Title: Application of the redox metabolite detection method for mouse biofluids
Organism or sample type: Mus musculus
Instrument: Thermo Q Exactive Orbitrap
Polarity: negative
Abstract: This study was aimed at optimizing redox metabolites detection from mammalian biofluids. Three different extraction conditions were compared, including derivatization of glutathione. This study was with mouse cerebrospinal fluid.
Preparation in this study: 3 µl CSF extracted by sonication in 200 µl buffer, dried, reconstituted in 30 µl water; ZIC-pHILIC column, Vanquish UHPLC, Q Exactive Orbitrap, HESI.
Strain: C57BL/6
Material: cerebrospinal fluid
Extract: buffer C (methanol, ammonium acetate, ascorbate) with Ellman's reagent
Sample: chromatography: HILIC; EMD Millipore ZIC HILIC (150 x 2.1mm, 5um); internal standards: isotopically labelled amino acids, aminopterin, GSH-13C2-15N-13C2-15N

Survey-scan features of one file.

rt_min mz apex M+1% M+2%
4.97 246.023 1.7e5 - -
4.97 258.091 1.5e5 - -
4.97 595.981 9.5e4 - -
4.97 593.981 9.0e4 - -
4.99 292.964 1.0e5 - -
5.00 395.180 1.3e5 - -
5.00 284.268 1.3e5 - -
5.00 261.150 1.1e5 - -
5.00 312.172 8.9e4 - -
5.00 277.029 7.9e4 - -
5.02 166.054 2.3e5 - -
5.02 187.022 1.6e5 - -
5.02 228.205 1.1e5 - -
5.02 244.007 1.0e5 - -
5.04 258.003 2.1e5 - -
5.05 256.237 4.4e5 - -
5.05 101.061 2.5e5 - -
5.05 87.045 2.1e5 - -
5.05 198.002 1.9e5 - -
5.05 293.176 1.8e5 - -
5.05 173.007 1.4e5 - -
5.05 245.078 7.9e4 - -
5.06 384.975 2.0e5 - -
5.07 76.970 3.5e5 - -
5.07 262.983 1.9e5 - -
5.07 171.023 1.8e5 - -
5.07 174.002 1.6e5 - -
5.07 96.977 1.5e5 - -
5.07 205.974 1.4e5 - -
5.07 297.153 1.3e5 - -
5.07 168.046 1.0e5 - -
5.07 394.908 1.0e5 - -
5.07 257.935 9.8e4 - -
5.07 189.992 9.2e4 - -
5.09 228.951 2.6e5 - -
5.09 814.921 2.1e5 - -
5.09 277.018 1.9e5 - -
5.09 761.971 1.5e5 - -
5.09 258.998 1.3e5 - -
5.09 394.916 1.2e5 - -
5.09 198.986 1.1e5 - -
5.09 87.995 1.1e5 - -
5.09 278.983 9.2e4 - -
5.09 242.221 8.5e4 - -
5.09 229.011 8.1e4 - -
5.09 689.156 7.8e4 - -
5.09 340.203 6.5e4 - -
5.12 225.997 2.1e5 - -
5.12 780.951 1.7e5 - -
5.12 395.995 1.6e5 - -
5.12 312.172 9.9e4 - -
5.12 261.989 9.6e4 - -
5.12 84.332 9.4e4 - -
5.12 254.220 8.4e4 - -
5.14 237.125 1.6e5 - -
5.14 278.012 9.4e4 - -
5.16 555.021 1.5e5 - -
5.19 257.959 1.5e5 - -
5.19 137.941 1.2e5 - -
5.19 284.268 9.9e4 - -
5.19 239.060 8.7e4 - -
5.19 394.750 6.5e4 - -
5.22 184.023 1.2e5 - -
5.22 122.001 1.0e5 - -
5.22 210.002 7.3e4 - -
5.22 472.942 6.5e4 - -
5.24 87.009 1.3e5 - -
5.24 258.003 1.3e5 - -
5.24 267.233 1.2e5 - -
5.24 553.004 8.2e4 - -
5.27 239.060 9.6e4 - -
5.27 158.127 6.6e4 - -
5.27 459.327 4.5e4 - -
5.27 247.011 4.5e4 - -
5.29 261.990 7.2e4 - -
5.29 91.029 2.6e5 - -
5.29 89.027 1.9e5 - -
5.29 159.985 1.3e5 - -
5.29 235.170 1.1e5 - -
5.29 171.103 1.1e5 - -
5.29 197.480 8.2e4 - -
5.29 250.145 5.5e4 - -
5.29 321.019 4.6e4 - -
5.32 147.030 7.3e5 - -
5.32 153.992 4.6e5 - -
5.32 101.024 1.5e5 - -
5.32 217.035 9.9e4 - -
5.32 254.221 9.9e4 - -
5.32 87.996 8.5e4 - -
5.32 82.996 7.7e4 - -
5.32 350.009 7.4e4 - -
5.32 418.943 7.2e4 - -
5.32 394.752 6.6e4 - -
5.32 338.958 5.0e4 - -
5.32 410.959 4.6e4 - -
5.34 129.092 1.9e5 - -
5.34 168.082 1.8e5 - -
5.34 88.004 1.7e5 - -
5.34 151.040 1.4e5 - -
5.36 259.999 4.0e4 - -
5.36 179.989 8.5e4 - -
5.36 372.970 7.1e4 - -
5.36 371.066 4.4e4 - -
5.39 147.030 8.1e5 7 -
5.39 115.040 1.1e5 - -
5.39 396.996 4.1e4 - -
5.41 267.233 9.5e4 - -
5.41 89.021 2.5e5 - -
5.41 99.009 2.2e5 - -
5.41 96.977 1.3e5 - -
5.41 71.014 1.0e5 - -
5.41 175.025 9.0e4 - -
5.41 225.186 5.9e4 - -
5.41 350.109 5.7e4 - -
5.44 87.885 8.1e5 - -
5.44 217.986 7.9e5 - -
5.44 151.981 7.4e5 - -
5.44 120.999 7.4e5 - -
5.44 277.995 7.3e5 - -
5.44 135.986 7.1e5 - -
5.44 261.973 6.9e5 - -
5.44 245.982 6.5e5 - -
5.44 228.951 6.3e5 - -
5.44 215.995 6.3e5 - -
5.44 398.956 6.2e5 - -
5.44 126.968 5.3e5 - -
5.44 87.883 5.2e5 - -
5.44 168.984 5.0e5 - -
5.44 301.012 4.8e5 - -
5.44 162.002 4.4e5 - -
5.44 185.969 4.4e5 - -
5.44 164.989 4.2e5 - -
5.44 177.979 4.2e5 - -
5.44 139.985 4.1e5 - -
5.44 201.001 4.1e5 - -
5.44 198.002 4.0e5 - -
5.44 256.974 3.9e5 - -
5.44 82.996 3.7e5 - -
5.44 225.997 3.6e5 - -
5.44 228.979 3.3e5 - -
5.44 154.996 3.3e5 - -
5.44 292.964 3.3e5 - -
5.44 226.009 2.9e5 - -
5.44 372.957 2.8e5 - -
5.44 259.970 2.8e5 - -
5.44 343.967 2.4e5 - -
5.44 365.975 2.4e5 - -
5.44 381.982 2.3e5 - -
5.44 661.122 2.3e5 - -
5.44 150.002 2.2e5 - -
5.44 241.974 2.2e5 - -
5.44 108.004 2.0e5 - -
5.44 226.018 1.8e5 - -
5.44 167.989 1.7e5 - -
5.44 410.960 1.7e5 - -
5.44 237.125 1.7e5 - -
5.44 381.970 1.6e5 - -
5.44 312.172 1.4e5 - -
5.44 87.995 1.3e5 - -
5.44 151.994 1.3e5 - -
5.44 223.028 1.1e5 - -
5.44 263.041 1.1e5 - -
5.44 168.012 1.0e5 - -
5.44 326.188 1.0e5 - -
5.44 158.127 1.0e5 - -
5.44 588.989 9.9e4 - -
5.44 432.921 9.8e4 - -
5.46 228.205 1.0e5 - -
5.46 239.140 3.8e4 - -
5.49 143.108 7.9e5 - -
5.49 193.072 2.4e5 - -
5.49 227.072 4.8e4 - -
5.54 458.903 8.5e4 - -
5.54 293.997 3.8e4 - -
5.56 625.951 8.5e4 36 -
5.56 276.988 5.8e5 - -
5.56 394.931 5.3e5 - -
5.56 153.992 4.3e5 - -
5.56 130.087 4.2e5 - -
5.56 87.885 4.1e5 - -
5.56 274.980 3.1e5 - -
5.56 352.971 3.1e5 - -
5.56 398.968 2.9e5 - -
5.56 321.985 2.8e5 - -
5.56 257.963 2.6e5 - -
5.56 834.905 2.6e5 - -
5.56 395.008 2.6e5 - -
5.56 365.976 2.5e5 - -
5.56 587.996 2.4e5 - -
5.56 261.996 2.3e5 - -
5.56 229.959 1.9e5 - -
5.56 168.984 1.8e5 - -
5.56 257.999 1.6e5 - -
5.56 262.988 1.5e5 - -
5.56 292.964 1.5e5 - -
5.56 394.916 1.5e5 - -
5.56 87.996 1.3e5 - -
5.56 256.974 1.3e5 - -
5.56 213.982 1.2e5 - -
5.56 307.003 1.1e5 - -
